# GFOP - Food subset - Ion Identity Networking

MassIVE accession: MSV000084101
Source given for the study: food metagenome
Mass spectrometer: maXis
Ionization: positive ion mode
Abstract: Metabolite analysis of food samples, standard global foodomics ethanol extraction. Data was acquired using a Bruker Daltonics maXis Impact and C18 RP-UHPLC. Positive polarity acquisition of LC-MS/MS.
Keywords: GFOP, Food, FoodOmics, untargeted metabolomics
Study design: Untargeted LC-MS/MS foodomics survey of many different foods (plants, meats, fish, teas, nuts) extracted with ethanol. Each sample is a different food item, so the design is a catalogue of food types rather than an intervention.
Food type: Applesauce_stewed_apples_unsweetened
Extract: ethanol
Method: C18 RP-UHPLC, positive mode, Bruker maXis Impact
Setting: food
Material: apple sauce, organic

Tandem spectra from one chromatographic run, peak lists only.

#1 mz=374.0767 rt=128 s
117.0334	5
135.0450	25
143.0013	4
145.0292	14
161.0131	3
163.0397	100
164.0436	16
203.0242	5
213.0077	5
231.0171	4
237.0073	3
249.0275	5
255.0196	6
267.0374	4
273.0285	23

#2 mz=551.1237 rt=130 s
135.0459	4
145.0288	5
163.0398	100
164.0428	10
273.0297	6
374.0753	5
393.0510	4
405.0690	5
411.0609	13
429.0716	17
430.0780	4
447.0811	3

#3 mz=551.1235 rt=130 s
135.0430	4
145.0299	6
163.0397	100
164.0425	10
231.0201	3
273.0287	6
374.0785	5
393.0494	5
405.0697	4
411.0598	16
429.0714	18
447.0799	3

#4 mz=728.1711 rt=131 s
163.0398	38
164.0433	5
355.1034	5
374.0761	7
375.1275	3
377.0851	100
378.0887	12
585.1133	4

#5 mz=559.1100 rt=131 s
135.0437	5
145.0281	6
163.0400	100
164.0438	10
203.0538	3
330.9901	5
373.0044	5
377.0854	19
378.0912	6
378.9923	10
391.0125	5
409.0234	14
410.0285	6

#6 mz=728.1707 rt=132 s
163.0396	42
164.0434	5
355.1040	5
374.0764	8
377.0854	100
378.0887	12
585.1132	4

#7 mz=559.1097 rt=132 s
135.0455	6
145.0290	6
163.0400	100
164.0428	10
302.9997	3
330.9922	4
363.0178	3
377.0858	19
378.0853	4
378.9880	7
391.0118	5
409.0231	12
410.0271	6
427.0335	5

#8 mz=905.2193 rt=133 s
163.0398	100
164.0431	8
374.0770	80
375.0774	8
383.0835	5
411.0604	4
429.0695	4
551.1233	62
551.6243	33
552.1274	15
552.6277	6
567.1058	6
585.1107	17
586.1163	4
747.1430	31
748.1434	9
749.1507	4

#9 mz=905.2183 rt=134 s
163.0398	100
164.0443	8
374.0763	79
375.0784	8
383.0793	6
411.0590	4
429.0727	5
551.1229	62
551.6260	34
552.1259	12
552.6257	4
567.1014	3
585.1145	18
586.1182	5
747.1438	28
748.1469	10
749.1527	3

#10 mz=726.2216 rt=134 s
163.0397	95
164.0437	10
355.1029	12
374.0758	20
377.0850	100
411.0593	6
429.0704	7
551.1245	7
567.1021	3
585.1127	12

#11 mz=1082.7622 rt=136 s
163.0408	16
374.0776	22
377.0850	100
378.0900	15
551.1229	29
551.6254	16
552.1240	5
747.1463	7

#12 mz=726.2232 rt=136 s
163.0401	95
164.0434	9
355.1029	11
359.0723	3
374.0767	20
377.0846	100
378.0928	4
411.0612	5
429.0723	7
551.1223	7
551.6226	3
585.1140	11

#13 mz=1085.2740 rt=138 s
163.0398	11
374.0758	13
377.0849	100
378.0871	20
379.0891	3
551.1240	15
551.6260	8
552.1274	3
747.1454	4

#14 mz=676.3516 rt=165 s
129.1027	67
130.1055	8
198.1250	16
216.1351	61
217.1372	7
235.0911	8
311.1723	27
329.1840	32
348.1761	6
414.2732	13
424.2555	36
425.2623	8
430.2325	6
442.2670	50
443.2704	19
476.2786	8
525.3215	5
543.3191	19
564.3218	6
658.3399	10
676.3505	100

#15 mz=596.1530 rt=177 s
76.0231	7
123.0447	4
130.0498	9
135.0453	19
139.0391	20
144.0117	8
151.0415	14
162.0222	38
163.0402	7
179.0491	100
180.0494	7
215.0563	6
233.0595	41
234.0625	7
235.0584	5
245.0613	7
259.0643	5
261.0793	9
271.0614	7
289.0757	6
290.0783	6
291.0692	9
308.0344	3
308.0910	87
309.0964	15
349.0857	3

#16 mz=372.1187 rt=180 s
141.0187	66
145.0305	22
149.0242	22
159.1033	100
163.0400	25
177.0500	35
191.0255	36
195.0571	35
199.0952	100
205.0036	21
214.0590	33
219.0170	36
233.0301	23
233.0693	27
237.0298	26
241.1048	42
251.0806	23
271.0117	21
303.0794	43
321.0887	24

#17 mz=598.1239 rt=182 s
127.0416	39
135.0474	15
139.0406	32
163.0394	35
237.0064	17
247.0605	25
255.0212	21
257.0452	100
258.0485	18
259.0587	14
271.0590	25
275.0562	28
287.0546	33
289.0695	22
311.0538	42
313.0678	16
357.0286	44
363.0393	16
365.0515	26
375.0398	38
409.0927	62
431.0771	17
446.0742	18
449.0861	71
450.0877	17
465.0512	39
483.0609	56
484.0612	24

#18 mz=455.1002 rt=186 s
123.0448	9
131.0499	16
139.0392	100
140.0426	7
147.0452	3
163.0402	3
163.0764	3
179.0012	3
197.0122	6
209.0121	4
215.0244	7
227.0237	12
239.0233	7
243.0207	5
245.0308	7
255.0164	4
257.0335	4
273.0747	4
291.0863	4
310.0622	5
321.0645	5
328.0685	4
329.0335	7
343.0484	3
347.0452	24
348.0457	4
365.0538	24
366.0567	5

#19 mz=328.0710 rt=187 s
123.0418	6
139.0394	100
140.0425	11
147.0459	15
160.9925	4
179.0037	9
181.0162	4
184.0036	4
187.0310	5
197.0152	15
199.0293	4
202.0076	6
209.0132	9
213.0052	4
215.0240	17
227.0250	23
239.0288	6
245.0332	22
257.0367	4
261.0226	4
303.0541	5

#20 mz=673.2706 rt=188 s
123.0455	20
139.0395	66
140.0435	7
147.0447	11
165.0557	20
207.0666	6
273.0772	4
291.0873	100
292.0904	15
337.1061	4

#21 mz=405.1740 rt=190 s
123.0470	3
139.0397	3
147.0443	11
151.0386	5
159.1088	3
245.0271	3
257.0427	3
273.1391	3
405.1735	100

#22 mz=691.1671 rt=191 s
139.0380	44
147.0444	29
151.0404	15
163.0408	22
239.0578	37
247.0642	22
251.0545	13
259.0625	37
271.0621	12
283.0590	69
284.0626	18
299.0581	21
301.0711	45
302.0734	14
303.0870	12
359.0764	100
360.0787	13
369.0607	88
370.0645	14
383.0752	21
399.0697	16
411.0995	15
421.0921	44
422.1021	13
503.0931	12
521.1077	59
522.1080	17
539.1152	22

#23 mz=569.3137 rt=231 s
129.1011	9
187.1103	7
284.1651	7
303.0480	6
567.2372	6
569.3148	100

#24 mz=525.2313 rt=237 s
120.0807	2
177.1582	2
195.1782	2
304.0644	4
393.1857	3
523.2695	7
525.2311	100

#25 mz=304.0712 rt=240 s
85.0329	10
107.0506	100
108.0507	8
110.9734	9
128.9859	8
137.0213	11
146.9960	10
151.0408	8
153.0107	16
169.0467	17
170.9894	10
175.0352	9
177.0091	19
182.9963	16
201.0061	15
207.0017	20
219.0176	16
225.0071	45
229.0517	10
237.0273	25
238.0496	9
242.0095	9
243.0192	78
247.0223	11
255.0273	9
261.0291	49
273.0307	16
295.0253	15

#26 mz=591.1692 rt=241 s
87.0444	1
203.0224	1
219.0168	1
238.0490	3
297.0739	3
304.0691	4
317.0869	20
318.0891	2
349.0607	3
351.0493	1
443.1135	3
459.1259	2
591.1681	100

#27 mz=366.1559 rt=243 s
119.0508	13
147.0447	100
148.0471	8
202.1067	14

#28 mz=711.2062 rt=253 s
121.0677	5
123.0438	5
139.0406	27
163.0392	26
179.0322	5
255.0666	6
283.0607	74
284.0646	10
287.0537	8
288.0612	5
289.0779	5
291.0909	7
299.0517	9
301.0713	100
302.0734	15
407.1113	5
421.0916	22
421.1254	11
422.0990	8
439.1046	4

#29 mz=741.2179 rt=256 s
123.0457	9
131.0507	14
139.0401	30
163.0369	18
163.0768	13
165.0529	5
179.0355	5
255.0648	7
259.0603	8
273.0760	4
283.0622	58
284.0593	11
285.0666	5
287.0563	25
288.0591	6
289.0677	5
289.1011	5
299.0561	7
301.0712	100
302.0729	18
303.0689	5
311.0592	11
421.0927	23
422.0928	7
439.1013	7
451.1164	4

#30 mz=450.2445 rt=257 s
89.0599	6
123.0453	4
133.0861	5
137.0225	9
147.0444	7
163.0394	15
165.0536	7
184.0738	6
191.0346	100
192.0170	3
192.0371	6
207.0654	7
233.0475	3
259.0605	25
273.0767	3
291.1188	4
291.1559	3
301.0735	20
317.0674	7
343.0834	14
411.1054	5
447.2352	8
447.7346	6
448.2376	3
450.2442	52

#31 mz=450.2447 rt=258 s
123.0450	8
135.0460	6
137.0242	8
145.1016	4
147.0459	4
163.0394	9
163.1156	8
165.0567	12
169.0991	4
173.0950	5
184.0763	8
187.1127	7
191.0343	100
203.0544	9
205.1241	5
233.0415	4
259.0613	19
260.0632	4
291.1252	20
301.0721	10
317.0656	6
343.0844	5
409.1837	6
411.1066	6
435.1179	6
447.2388	8
447.7398	7
450.2487	18

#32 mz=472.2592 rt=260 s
133.0945	9
144.0788	6
147.0408	6
161.0988	7
177.1128	6
191.0340	5
251.0832	5
447.2353	7
469.2495	24
469.7514	13
470.2448	9
472.2554	100

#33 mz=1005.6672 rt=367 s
179.1440	8
187.1496	5
233.1550	5
259.1692	4
367.2654	3
403.3002	9
404.3050	4
421.3106	49
422.3142	14
423.3246	10
439.3214	82
440.3248	23
441.3016	23
442.3055	7
449.3069	19
450.3109	5
457.3330	53
458.3350	17
459.3373	4
467.3157	62
468.3210	21
469.3214	3
485.3275	100
486.3304	35
487.3354	6
503.3351	21
504.3403	7

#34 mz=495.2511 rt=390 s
124.9939	5
184.0741	100
195.0034	7
335.2557	13
455.2167	22

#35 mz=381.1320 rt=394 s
203.0558	13
381.1311	100

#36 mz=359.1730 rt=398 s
81.0725	6
97.0313	9
109.0994	8
118.0282	6
131.0011	23
147.0304	11
149.0133	37
156.0369	100
158.9936	8
165.0410	8
167.0251	27
177.0069	17
189.0072	10
191.0360	11
203.0231	13
209.0391	8
219.0177	8
219.0556	7
228.0594	18
237.0327	11
237.0629	15
278.1448	25
279.0335	10
293.0559	19
311.0671	26
337.2097	22
338.2070	8
359.1748	19

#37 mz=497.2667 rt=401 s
95.0868	4
104.1059	5
120.9670	23
123.1178	3
147.1180	4
161.1330	4
164.0074	18
172.9519	3
184.0740	7
195.0046	5
228.9846	3
337.2051	13
337.2747	100
338.2811	16
351.9880	3
353.1628	3
359.2592	8
417.1718	5
455.1895	7
456.1907	4
457.2323	30
458.2441	7
473.1979	96
474.1989	21
475.2099	7

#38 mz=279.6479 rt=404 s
86.0981	25
98.9864	8
104.1083	19
110.9769	10
112.9931	9
125.0000	64
131.0027	15
136.9326	21
139.0319	9
148.0364	9
149.0122	14
154.9415	22
162.9458	11
165.0082	9
166.0625	7
172.9513	22
180.9576	13
181.0283	17
184.0751	100
190.9651	27
198.9681	23
199.9760	7
210.9664	6
216.9777	26
217.9862	8
228.9787	7
240.1012	29
257.1088	8

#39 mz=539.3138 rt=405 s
86.0985	8
95.0870	4
102.0561	6
104.1078	5
146.9822	100
164.9913	8
184.0754	14
212.0488	3
240.1040	9
278.1463	6
280.1478	4
337.2753	85
338.2780	14
359.1714	12
359.2625	3
360.2626	4
371.1812	4
473.1962	15
474.2095	4
483.2488	45
484.2539	5
537.3106	10

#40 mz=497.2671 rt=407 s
184.0750	3
195.0032	7
210.9699	4
228.9797	6
337.2061	10
337.2764	21
338.2759	5
377.2697	4
417.1723	4
439.2237	7
455.1877	10
457.2325	51
458.2377	6
473.1984	100
474.2020	24
475.2027	4

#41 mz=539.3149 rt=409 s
86.0980	5
104.1084	36
146.9827	14
184.0734	3
337.2064	4
337.2752	14
473.1988	6
483.2491	100
484.2527	16
502.3318	8
509.7744	3
539.3141	6

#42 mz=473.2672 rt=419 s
120.9647	4
147.1191	5
187.1499	4
195.0030	12
228.9791	4
298.9532	4
308.9440	6
313.2020	4
313.2741	39
314.2791	4
382.9820	4
407.3324	4
415.2206	11
433.2321	100
434.2382	7
449.2004	8
467.1974	6

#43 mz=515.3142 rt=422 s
86.0976	5
104.1083	57
105.1082	3
146.9826	15
184.0742	12
212.0522	3
216.9788	7
240.1004	3
313.2750	27
359.1813	3
415.2263	3
459.2488	100
460.2506	16
461.2561	4
478.2604	5
478.3284	16
485.7803	7
486.2739	3
515.3126	9

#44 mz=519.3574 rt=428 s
104.1092	5
109.1014	6
123.1177	3
125.0017	5
133.1040	4
149.1327	3
161.1352	5
184.0739	100
185.0757	5
245.2269	11
263.2375	17
337.2741	15
339.2907	4
459.2557	5

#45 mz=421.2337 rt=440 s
146.9827	38
221.0585	17
222.0591	4
321.1445	57
322.1455	9
419.1838	66
421.2317	100

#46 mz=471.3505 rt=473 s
109.1037	34
133.0998	33
149.1029	23
161.1344	22
173.1342	37
175.1521	36
187.1470	41
189.1651	91
191.1841	30
201.1654	100
202.1693	34
203.1847	32
205.1606	25
215.1836	20
235.1708	23
275.2025	22
389.3184	26
407.3293	39
435.3269	33

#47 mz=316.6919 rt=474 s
105.0336	5
121.1003	9
133.1010	9
135.1182	5
145.1038	9
149.0602	21
163.0856	5
175.1498	5
177.0452	6
185.1271	28
187.1470	5
189.1633	9
194.1317	13
198.1168	5
201.1648	7
205.1345	8
214.1302	6
215.1800	7
224.1522	43
225.1546	7
232.1479	7
233.1574	100
234.1564	7
242.1616	18
243.1684	5
255.1559	7
263.1370	5
264.1555	7

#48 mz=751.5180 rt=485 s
184.0722	4
493.3883	6
751.5203	100

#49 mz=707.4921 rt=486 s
184.0765	25
185.0740	5
205.1055	5
291.2393	6
707.4911	100

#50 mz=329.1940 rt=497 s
107.0851	5
119.0876	5
145.1008	5
173.1336	6
175.0251	5
183.0869	5
187.1506	4
189.1627	6
193.0422	5
204.1201	5
223.1204	5
230.1254	10
231.1417	6
240.1455	7
244.1421	7
249.1504	13
258.1560	100
261.1489	6
279.1678	5
315.1508	6

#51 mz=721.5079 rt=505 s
184.0716	3
365.1063	2
721.5079	100
